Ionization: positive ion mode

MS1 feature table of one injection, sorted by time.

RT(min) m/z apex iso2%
0.08 145.931 3.2e1 -
0.12 128.954 3.9e1 -
0.14 145.928 2.1e1 -
0.15 117.935 2.4e1 -
0.19 128.950 3.5e1 -
0.19 258.891 1.4e1 -
0.20 158.007 1.3e1 -
0.23 145.930 2.9e1 -
0.29 118.943 1.4e1 -
0.34 158.964 5.8e1 -
0.35 143.962 2.2e1 -
0.36 186.960 1.7e1 -
0.44 158.004 1.3e1 -
0.48 128.952 3.5e1 -
0.51 158.962 6.4e1 -
0.52 143.958 2.4e1 -
0.55 118.943 1.5e1 -
0.55 107.954 1.2e1 -
0.56 135.945 1.6e1 -
0.57 139.970 1.3e1 -
0.58 128.953 3.3e1 -
0.58 186.959 2.2e1 -
0.59 158.960 6.0e1 -
0.63 158.004 1.5e1 -
0.63 145.928 2.5e1 -
0.65 128.953 3.1e1 -
0.69 146.166 4.2e1 -
0.70 100.025 5.8e1 -
0.70 452.897 5.8e1 -
0.70 296.944 5.7e1 -
0.70 450.902 5.4e1 -
0.70 117.945 4.7e1 -
0.70 558.829 4.1e1 -
0.70 132.999 2.9e1 -
0.70 899.785 2.8e1 -
0.70 233.923 2.8e1 -
0.70 898.779 2.6e1 -
0.70 149.954 2.4e1 -
0.70 685.825 1.4e1 -
0.70 477.780 1.3e1 -
0.71 613.864 7.1e1 -
0.71 481.855 6.9e1 -
0.71 703.772 6.3e1 -
0.71 411.922 5.2e1 -
0.71 443.869 5.1e1 -
0.71 327.894 5.0e1 -
0.71 442.871 4.8e1 -
0.71 446.825 4.7e1 -
0.71 611.877 4.5e1 -
0.71 528.880 4.4e1 -
0.71 756.836 4.3e1 -
0.71 110.264 4.2e1 -
0.71 584.885 4.2e1 -
0.71 123.041 4.1e1 -
0.71 512.805 3.3e1 -
0.71 583.887 3.3e1 -
0.71 587.798 3.0e1 -
0.71 152.037 2.8e1 -
0.71 930.752 2.2e1 -
0.71 536.890 1.9e1 -
0.71 818.752 1.9e1 -
0.71 110.309 1.9e1 -
0.72 674.812 7.2e1 -
0.72 557.847 6.9e1 -
0.72 525.903 6.2e1 -
0.72 445.833 6.1e1 -
0.72 610.879 5.0e1 -
0.72 472.827 4.2e1 -
0.72 645.834 4.0e1 -
0.72 902.748 2.5e1 -
0.72 929.750 2.3e1 -
0.72 149.951 2.1e1 -
0.72 903.729 1.8e1 -
0.72 984.788 1.7e1 -
0.73 412.921 6.4e1 -
0.73 330.857 4.8e1 -
0.73 757.829 3.7e1 -
0.73 787.812 2.8e1 -
0.73 105.962 1.2e1 -
0.74 105.003 2.9e1 -
0.78 276.872 6.8e1 -
0.79 1098.424 6.8e1 -
0.80 1264.328 5.4e1 -
0.80 1145.383 4.8e1 -
0.85 484.706 5.8e1 -
0.86 300.056 2.6e1 -
0.87 177.063 3.6e1 -
0.87 118.085 3.6e1 -
0.87 285.010 2.0e1 -
0.88 203.053 3.7e1 -
0.90 247.040 6.4e1 -
0.91 427.082 6.2e1 -
0.91 305.136 2.8e1 -
0.91 149.062 2.8e1 -
0.92 115.039 3.0e1 -
0.93 134.047 7.4e1 -
0.93 112.052 6.4e1 -
0.93 1579.463 5.6e1 -
0.93 322.083 5.3e1 -
0.93 1048.279 5.1e1 -
0.93 324.058 5.0e1 -
0.93 712.188 4.7e1 -
0.93 189.039 3.1e1 -
0.93 477.157 2.9e1 -
0.93 1228.386 2.3e1 -
0.94 738.147 7.5e1 -
0.94 219.096 7.2e1 -
0.94 381.546 5.9e1 -
0.94 558.076 3.0e1 -
0.95 613.152 7.5e1 -
0.95 514.124 7.0e1 -
0.95 576.099 4.8e1 -
0.95 673.175 4.7e1 -
0.95 337.081 4.3e1 -
0.95 364.056 3.6e1 -
0.95 631.138 2.9e1 -
0.95 715.147 1.8e1 -
0.96 229.154 6.8e1 -
0.96 264.022 6.3e1 -
0.96 396.034 4.3e1 -
0.96 805.158 3.9e1 -
0.96 308.089 1.8e1 -
0.96 265.016 7.1e1 -
0.96 553.054 4.3e1 -
0.96 861.117 3.4e1 -
0.97 157.015 2.6e1 -
0.97 965.179 1.9e1 -
0.98 169.013 5.1e1 -
0.98 499.112 3.2e1 -
0.99 243.996 6.5e1 -
0.99 244.993 5.3e1 -
0.99 607.074 2.6e1 -
0.99 305.138 1.6e1 -
1.01 174.889 2.7e1 -
1.02 797.123 4.5e1 -
1.02 489.189 2.6e1 -
1.02 354.105 1.4e1 -
1.03 798.138 1.5e1 -
1.04 165.052 3.5e1 -
1.04 723.191 3.3e1 -
1.04 739.142 2.3e1 -
1.04 138.053 2.2e1 -
1.04 189.036 1.6e1 -
1.05 264.022 3.8e1 -
1.06 494.012 1.7e1 -
1.06 487.030 1.2e1 -
1.08 113.962 1.6e1 -
1.11 143.032 1.5e1 -
1.12 141.957 1.3e1 -
1.13 265.015 4.1e1 -
1.13 396.025 2.6e1 -
1.13 264.017 2.4e1 -
1.14 275.996 3.1e1 -
1.14 205.956 2.2e1 -
1.16 499.095 1.8e1 -
1.16 384.084 1.3e1 -
1.17 189.035 1.7e1 -
1.18 495.008 2.2e1 -
1.18 102.056 1.4e1 -
1.21 127.039 2.8e1 -
1.23 543.127 6.7e1 -
1.23 275.989 3.0e1 -
1.23 363.001 5.2e1 -
1.24 325.036 5.2e1 -
1.24 141.960 2.4e1 -
1.25 495.016 1.5e1 -
1.26 242.986 2.0e1 -
1.27 365.101 3.0e1 -
1.28 157.015 3.0e1 -
1.28 113.968 1.6e1 -
1.29 452.978 1.4e1 -
1.30 396.035 2.6e1 -
1.30 115.038 1.9e1 -
1.31 101.025 2.7e1 -
1.32 460.192 3.6e1 -
1.32 130.082 2.8e1 -
1.32 143.032 1.7e1 -
1.33 217.127 5.7e1 -
1.33 407.008 1.7e1 -
1.34 136.062 7.1e1 -
1.34 308.089 5.9e1 -
1.34 161.091 5.8e1 -
1.34 338.101 2.0e1 -
1.34 744.072 1.2e1 -
1.34 111.010 2.1e1 -
1.35 129.017 5.3e1 -
1.35 230.994 3.8e1 -
1.35 409.004 1.5e1 -
1.35 588.061 1.3e1 -
1.36 101.022 1.5e1 -
1.37 139.006 4.9e1 -
1.37 453.977 1.6e1 -
1.40 263.014 5.6e1 -
1.40 128.954 1.9e1 -
1.40 158.961 1.7e1 -
1.40 247.044 1.5e1 -
1.40 113.962 1.7e1 -
1.40 115.037 1.6e1 -
1.41 125.027 1.3e1 -
1.42 123.044 5.3e1 -
1.44 104.052 5.4e1 -
1.45 141.957 2.7e1 -
1.46 308.089 2.3e1 -
1.47 453.977 1.4e1 -
1.48 243.995 2.6e1 -
1.50 125.023 7.3e1 -
1.50 141.017 7.1e1 -
1.50 222.061 6.4e1 -
1.50 462.982 6.0e1 -
1.50 451.981 2.5e1 -
1.51 143.034 6.0e1 -
1.51 228.054 3.2e1 -
1.51 187.107 2.4e1 -
1.52 175.018 3.6e1 -
1.52 147.078 2.2e1 -
1.52 682.907 2.1e1 -
1.53 440.979 6.5e1 -
1.53 215.017 5.6e1 -
1.53 147.030 5.0e1 -
1.53 407.029 4.6e1 -
1.53 391.979 3.2e1 -
1.53 287.972 2.9e1 -
1.53 189.122 2.6e1 -
1.53 363.016 1.2e1 -
1.54 104.109 3.0e1 -
1.54 442.970 2.2e1 -
1.54 314.979 1.5e1 -
1.55 201.956 2.7e1 -
1.55 335.954 2.6e1 -
1.56 338.091 3.7e1 -
1.56 175.106 1.9e1 -
1.56 229.153 5.4e1 -
1.56 673.177 4.5e1 -
1.57 130.971 1.4e1 -
1.60 141.958 3.5e1 -
1.60 130.968 2.2e1 -
1.60 127.038 1.3e1 -
1.61 113.031 1.3e1 -
1.62 189.035 1.4e1 -
1.62 104.105 2.6e1 -
1.63 228.968 4.0e1 -
1.64 170.085 1.4e1 -
1.66 275.992 1.7e1 -
1.66 524.194 1.5e1 -
1.67 211.966 1.9e1 -
1.68 158.960 3.3e1 -
1.68 121.061 2.1e1 -
1.69 113.963 2.6e1 -
1.69 128.952 1.9e1 -
1.70 147.039 1.4e1 -
1.73 157.012 1.2e1 -
1.74 158.965 4.1e1 -
1.74 121.067 1.7e1 -
1.74 129.017 1.3e1 -
1.75 141.957 4.8e1 -
1.76 139.004 1.7e1 -
1.77 186.954 1.4e1 -
1.78 348.072 4.4e1 -
1.81 121.064 3.8e1 -
1.82 515.120 2.6e1 -
1.83 130.049 7.4e1 -
1.83 385.082 5.2e1 -
1.83 538.116 4.5e1 -
1.83 152.055 2.8e1 -
1.84 115.039 1.3e1 -
1.86 205.118 2.5e1 -
1.87 261.941 1.3e1 -
1.88 113.962 3.1e1 -
1.89 166.058 7.2e1 -
1.89 217.953 2.6e1 -
1.89 119.049 5.0e1 -
1.89 213.978 2.7e1 -
1.89 275.562 2.7e1 -
1.90 152.057 7.1e1 -
1.90 355.074 6.7e1 -
1.90 130.048 4.6e1 -
1.90 142.047 1.4e1 -
1.92 241.154 5.9e1 -
1.92 188.994 1.7e1 -
1.93 170.046 5.1e1 -
1.94 233.149 3.3e1 -
1.94 169.010 3.1e1 -
1.95 170.039 4.2e1 -
1.95 128.949 2.3e1 -
1.97 121.063 2.2e1 -
1.98 260.160 4.2e1 -
1.98 130.966 2.8e1 -
1.99 268.499 3.5e1 -
2.00 247.127 4.2e1 -
2.00 241.158 4.8e1 -
2.01 233.145 3.3e1 -
2.01 165.052 1.7e1 -
2.03 116.070 2.7e1 -
2.04 780.312 3.2e1 -
2.04 258.146 2.6e1 -
2.05 193.129 2.2e1 -
2.05 364.067 1.6e1 -
2.06 137.045 3.5e1 -
2.06 435.191 1.9e1 -
2.06 307.088 1.4e1 -
2.10 130.968 2.8e1 -
2.13 334.159 7.3e1 -
2.13 184.062 4.2e1 -
2.13 288.199 2.0e1 -
2.13 171.023 1.7e1 -
2.14 230.156 1.4e1 -
2.16 348.064 1.9e1 -
2.16 422.097 1.9e1 -
2.16 112.958 1.4e1 -
2.17 123.043 2.2e1 -
2.18 478.104 5.0e1 -
2.21 568.138 5.7e1 -
2.21 203.076 2.3e1 -
2.21 574.136 1.5e1 -
2.22 268.100 2.4e1 -
2.22 158.002 1.5e1 -
2.24 299.074 2.3e1 -
2.24 153.044 1.5e1 -
2.24 111.025 1.3e1 -
2.25 269.112 3.7e1 -
2.26 275.112 1.6e1 -
2.27 491.195 2.9e1 -
2.27 203.138 7.5e1 -
2.27 113.964 5.2e1 -
2.27 351.103 4.3e1 -
2.27 335.132 3.9e1 -
2.30 141.957 4.1e1 -
2.30 347.197 3.5e1 -
2.31 539.122 2.1e1 -
2.33 158.001 2.2e1 -
2.34 186.952 1.8e1 -
2.37 215.139 4.4e1 -
2.38 179.049 4.2e1 -
2.38 317.180 1.3e1 -
2.38 271.074 4.3e1 -
2.38 130.965 4.1e1 -
2.38 162.020 1.4e1 -
2.40 158.004 2.9e1 -
2.41 102.088 1.4e1 -
2.42 328.195 4.5e1 -
2.42 120.083 1.3e1 -
2.44 121.085 1.6e1 -
2.44 187.058 2.7e1 -
2.45 169.049 3.7e1 -
2.47 138.053 1.8e1 -
2.48 141.959 5.1e1 -
2.49 390.188 1.3e1 -
2.51 286.169 3.8e1 -
2.52 279.101 4.4e1 -
2.53 114.969 1.5e1 -
2.55 482.203 2.8e1 -
2.55 166.399 2.4e1 -
2.55 215.141 1.6e1 -
2.55 132.048 1.4e1 -
2.56 103.055 6.3e1 -
2.56 149.059 6.0e1 -
2.57 158.004 1.6e1 -
2.59 111.019 1.8e1 -
2.60 137.060 6.4e1 -
2.60 379.162 2.4e1 -
2.60 434.157 4.6e1 -
2.60 745.364 3.4e1 -
2.61 368.098 7.6e1 -
2.61 128.951 4.0e1 -
2.61 206.042 2.0e1 -
2.64 130.967 4.6e1 -
2.65 308.089 3.1e1 -
2.65 169.048 3.0e1 -
2.66 369.995 4.3e1 -
2.66 371.002 2.7e1 -
2.66 139.027 1.3e1 -
2.66 261.043 6.2e1 -
2.66 382.168 3.0e1 -
2.67 203.138 6.3e1 -
2.68 165.055 2.9e1 -
2.69 145.927 1.3e1 -
2.70 111.978 1.3e1 -
2.71 158.002 2.4e1 -
2.71 111.018 1.2e1 -
2.72 308.087 5.2e1 -
2.72 304.183 2.7e1 -
2.76 279.131 6.5e1 -
2.76 247.128 1.7e1 -
2.76 177.054 1.7e1 -
2.77 102.091 1.4e1 -
2.78 516.220 3.2e1 -
2.78 111.021 2.5e1 -
2.78 720.176 1.4e1 -
2.79 260.161 5.4e1 -
2.79 243.131 3.4e1 -
2.79 185.126 1.6e1 -
2.81 113.964 5.5e1 -
2.82 120.080 2.1e1 -
2.82 158.004 2.5e1 -
2.91 344.181 2.3e1 -
2.92 102.091 1.2e1 -
2.93 186.950 2.0e1 -
2.93 319.133 7.0e1 -
2.93 335.106 4.2e1 -
2.93 135.102 3.6e1 -
